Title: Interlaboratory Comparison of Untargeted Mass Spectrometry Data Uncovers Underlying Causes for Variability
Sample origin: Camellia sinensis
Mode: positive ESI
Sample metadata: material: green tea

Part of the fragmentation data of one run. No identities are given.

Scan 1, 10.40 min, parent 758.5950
184.0738 | 100; 184.1127 | 3
185.0771 | 6

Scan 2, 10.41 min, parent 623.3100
545.2559 | 28; 546.2573 | 10
573.2477 | 4; 574.2552 | 3
591.2583 | 4; 594.2769 | 9
595.2843 | 2; 605.2754 | 100
606.2786 | 38; 607.2828 | 10

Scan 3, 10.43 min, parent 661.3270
459.2160 | 2; 473.2330 | 4
487.2481 | 3; 515.2437 | 30
516.2470 | 12; 517.2505 | 2
547.2701 | 6; 548.2719 | 3
551.3279 | 7; 552.3311 | 2
575.2649 | 100; 576.2673 | 42
577.2697 | 9; 601.2803 | 6
602.2844 | 2; 607.3911 | 12
608.3929 | 5

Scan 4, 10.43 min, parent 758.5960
184.0739 | 100; 184.1128 | 3
185.0769 | 6

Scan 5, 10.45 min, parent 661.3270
473.2326 | 4; 487.2487 | 2
515.2444 | 30; 516.2475 | 12
517.2492 | 3; 547.2704 | 7
548.2737 | 3; 551.3278 | 4
575.2653 | 100; 575.3354 | 3
576.2686 | 41; 577.2710 | 9
601.2806 | 7; 602.2841 | 3
607.3892 | 6; 608.3928 | 2

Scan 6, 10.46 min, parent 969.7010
969.5720 | 1; 969.6694 | 100
969.7617 | 3

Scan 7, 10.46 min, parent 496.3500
371.1646 | 100

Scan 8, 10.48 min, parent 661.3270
473.2339 | 4; 487.2487 | 3
495.2652 | 4; 515.2442 | 29
516.2479 | 12; 517.2513 | 2
547.2714 | 7; 548.2738 | 3
551.3270 | 13; 552.3318 | 4
575.2657 | 100; 576.2683 | 41
577.2720 | 8; 601.2805 | 7
602.2814 | 2; 607.3906 | 20
608.3936 | 8

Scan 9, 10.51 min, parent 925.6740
925.5449 | 2; 925.6419 | 100
925.7305 | 3

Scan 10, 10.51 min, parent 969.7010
208.7537 | 17; 209.8967 | 9
419.4736 | 8; 841.4922 | 13
842.5001 | 47; 843.4938 | 19
882.6055 | 8; 882.6412 | 9
883.5041 | 93; 883.6210 | 100
884.5038 | 43; 884.6261 | 44
885.6066 | 9; 953.5477 | 12
953.5822 | 48; 954.5839 | 36
955.5889 | 12

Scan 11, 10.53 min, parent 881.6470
881.4905 | 1; 881.5410 | 1
881.6173 | 100; 881.7076 | 3

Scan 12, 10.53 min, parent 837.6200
837.5043 | 1; 837.5910 | 100
837.6795 | 3

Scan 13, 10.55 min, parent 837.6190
837.5027 | 1; 837.5910 | 100
837.6792 | 3

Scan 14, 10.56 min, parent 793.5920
184.0740 | 78; 778.5372 | 100

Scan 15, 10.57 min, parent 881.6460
607.2537 | 100; 795.5698 | 93

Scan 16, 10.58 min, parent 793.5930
184.0736 | 92; 778.5372 | 100

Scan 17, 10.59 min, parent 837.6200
751.5415 | 100

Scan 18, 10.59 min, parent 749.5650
669.4630 | 100

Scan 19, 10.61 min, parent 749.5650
669.4615 | 100

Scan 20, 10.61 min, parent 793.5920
184.0740 | 100; 778.5343 | 96

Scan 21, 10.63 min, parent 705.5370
551.3290 | 36; 607.3898 | 73
608.3943 | 30; 663.4540 | 100
664.4573 | 47

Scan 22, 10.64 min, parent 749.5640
669.4600 | 100; 670.4630 | 34
705.4942 | 32; 711.5098 | 27

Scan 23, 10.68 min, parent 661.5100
495.2659 | 19; 496.2676 | 6
515.2460 | 7; 547.2682 | 5
551.3278 | 72; 552.3322 | 22
575.2643 | 24; 576.2711 | 11
607.3913 | 100; 608.3935 | 38
609.3969 | 6

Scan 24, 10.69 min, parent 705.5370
495.2667 | 13; 496.2675 | 9
551.3292 | 45; 552.3265 | 29
579.3597 | 15; 580.3627 | 7
607.3911 | 81; 608.3923 | 40
609.4032 | 8; 663.4534 | 100
664.4564 | 41; 665.4614 | 8

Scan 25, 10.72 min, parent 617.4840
591.2628 | 100

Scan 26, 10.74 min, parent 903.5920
537.2509 | 8; 538.2550 | 5
547.2726 | 4; 565.2398 | 5
575.2651 | 27; 576.2681 | 7
581.2742 | 5; 591.2600 | 5
593.2571 | 7; 607.2538 | 11
608.2595 | 4; 624.2585 | 8
625.2648 | 100; 626.2693 | 41
627.2708 | 9; 661.2982 | 11
662.3045 | 7; 885.5512 | 99
886.5555 | 61; 887.5594 | 22
888.5670 | 6

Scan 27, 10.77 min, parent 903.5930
537.2489 | 10; 538.2562 | 6
565.2415 | 5; 575.2665 | 25
576.2672 | 9; 581.2733 | 4
591.2594 | 5; 607.2556 | 11
608.2583 | 5; 624.2558 | 11
625.2645 | 100; 626.2681 | 41
627.2707 | 10; 661.3000 | 10
885.5501 | 97; 886.5540 | 67
887.5565 | 21; 888.5530 | 4

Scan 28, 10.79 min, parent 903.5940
537.2523 | 6; 538.2538 | 7
565.2432 | 4; 575.2637 | 21
576.2695 | 11; 581.2770 | 4
591.2585 | 4; 607.2565 | 8
624.2561 | 10; 625.2661 | 100
626.2682 | 39; 627.2676 | 12
661.3030 | 9; 662.2998 | 5
885.5522 | 92; 886.5543 | 55
887.5595 | 18; 888.5591 | 5

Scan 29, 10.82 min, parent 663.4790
495.2662 | 20; 496.2689 | 6
551.3298 | 67; 552.3328 | 25
553.3358 | 5; 607.3925 | 100
608.3946 | 42; 609.3987 | 10

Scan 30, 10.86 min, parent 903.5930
537.2475 | 6; 538.2555 | 6
547.2680 | 4; 565.2437 | 4
575.2634 | 20; 576.2679 | 9
581.2753 | 4; 591.2598 | 4
593.2409 | 6; 607.2547 | 8
608.2582 | 5; 624.2603 | 10
625.2651 | 100; 626.2685 | 40
627.2701 | 11; 661.3008 | 9
662.2995 | 4; 885.5515 | 100
886.5546 | 67; 887.5574 | 23
